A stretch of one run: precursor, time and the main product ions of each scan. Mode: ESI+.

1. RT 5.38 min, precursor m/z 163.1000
{"mz": [72.937, 80.945, 82.014, 100.024, 105.033, 113.963, 116.966, 118.035, 122.072, 131.974, 136.086, 139.982, 140.030, 140.972, 163.098],
 "rel_int": [4, 6, 14, 100, 3, 16, 15, 27, 7, 4, 4, 30, 21, 11, 94]}

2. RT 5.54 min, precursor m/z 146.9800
{"mz": [64.928, 105.953, 122.020, 123.023, 123.964, 124.015, 142.025, 146.980],
 "rel_int": [19, 9, 6, 3, 100, 20, 2, 3]}

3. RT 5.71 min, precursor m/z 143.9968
{"mz": [56.965, 60.958, 62.929, 70.013, 79.018, 84.960, 88.023, 97.008, 102.970, 103.955, 120.024, 120.964, 121.966, 122.019],
 "rel_int": [9, 11, 16, 20, 100, 35, 53, 10, 7, 8, 18, 2, 90, 74]}

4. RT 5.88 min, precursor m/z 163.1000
{"mz": [72.937, 82.014, 90.947, 100.024, 113.964, 116.966, 118.035, 119.060, 121.075, 121.958, 122.071, 123.079, 131.974, 136.086, 139.982, 140.030, 140.973, 141.024, 163.098],
 "rel_int": [12, 12, 3, 74, 31, 6, 29, 3, 3, 4, 5, 3, 12, 3, 17, 22, 6, 3, 100]}

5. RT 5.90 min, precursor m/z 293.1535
{"mz": [54.073, 229.111, 247.122, 265.131],
 "rel_int": [5, 38, 100, 16]}

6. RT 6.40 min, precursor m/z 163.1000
{"mz": [72.937, 80.028, 80.945, 82.014, 90.948, 100.024, 102.909, 105.034, 107.085, 113.964, 116.965, 118.035, 122.072, 123.040, 126.988, 131.974, 136.087, 139.982, 140.030, 140.972, 163.098],
 "rel_int": [5, 2, 2, 5, 3, 51, 2, 3, 3, 26, 3, 24, 10, 3, 2, 10, 4, 9, 5, 5, 100]}

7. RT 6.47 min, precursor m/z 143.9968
{"mz": [56.965, 60.958, 62.929, 70.013, 79.018, 84.960, 88.023, 97.008, 102.970, 103.955, 120.023, 120.965, 121.966, 122.019],
 "rel_int": [10, 9, 19, 17, 96, 24, 50, 6, 4, 7, 7, 5, 100, 41]}

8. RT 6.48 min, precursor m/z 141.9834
{"mz": [56.965, 58.961, 59.931, 60.958, 70.013, 72.937, 79.018, 88.023, 113.964, 118.967, 120.023],
 "rel_int": [10, 7, 7, 8, 16, 5, 100, 57, 4, 31, 5]}

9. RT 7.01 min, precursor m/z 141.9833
{"mz": [56.965, 58.961, 59.931, 60.958, 70.013, 72.937, 75.100, 79.018, 88.023, 90.948, 100.957, 113.963, 118.967],
 "rel_int": [8, 4, 9, 9, 16, 5, 2, 100, 49, 2, 2, 7, 46]}

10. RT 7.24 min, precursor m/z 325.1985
{"mz": [91.119, 186.151, 325.198],
 "rel_int": [6, 6, 100]}

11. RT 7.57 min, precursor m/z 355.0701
{"mz": [61.011, 71.086, 73.047, 75.026, 77.006, 79.021, 82.040, 91.057, 93.037, 95.016, 117.073, 131.089, 137.819, 185.103, 197.179, 218.059, 268.979, 285.010, 313.290, 355.071],
 "rel_int": [5, 5, 31, 7, 7, 9, 4, 100, 23, 30, 20, 19, 5, 5, 5, 5, 9, 43, 8, 35]}

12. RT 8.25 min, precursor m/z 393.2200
{"mz": [68.885, 69.023, 77.091, 140.177, 140.820, 145.941, 307.136, 309.150, 311.168, 327.161, 329.177, 330.179, 347.186],
 "rel_int": [4, 3, 4, 3, 4, 3, 20, 27, 21, 20, 100, 13, 27]}

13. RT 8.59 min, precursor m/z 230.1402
{"mz": [58.066, 135.163, 148.087, 172.088, 230.142],
 "rel_int": [6, 5, 25, 8, 100]}

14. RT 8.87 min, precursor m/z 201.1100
{"mz": [74.097, 117.959, 119.957, 120.115, 124.829, 160.087, 161.094],
 "rel_int": [44, 80, 100, 39, 40, 63, 85]}

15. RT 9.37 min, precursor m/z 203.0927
{"mz": [72.937, 90.948, 113.964, 131.974, 154.990, 163.098],
 "rel_int": [9, 3, 100, 45, 10, 3]}

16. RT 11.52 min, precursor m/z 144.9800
{"mz": [62.929, 103.955, 121.966, 144.982],
 "rel_int": [19, 11, 100, 5]}

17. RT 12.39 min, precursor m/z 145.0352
{"mz": [62.929, 78.997, 84.960, 97.008, 102.970, 103.955, 120.981, 121.966, 122.019, 126.956, 145.036],
 "rel_int": [5, 2, 35, 10, 5, 3, 2, 23, 100, 3, 3]}

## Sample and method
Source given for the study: C57BL/6N
Mass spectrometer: Q Exactive
Method: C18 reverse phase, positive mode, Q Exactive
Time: pre sleep deprivation
Material: drinking water
Latitude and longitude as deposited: 42.06 N, 87.67 W
Extract: methanol-water (1:1)
Dataset: ONR Primary - Stool
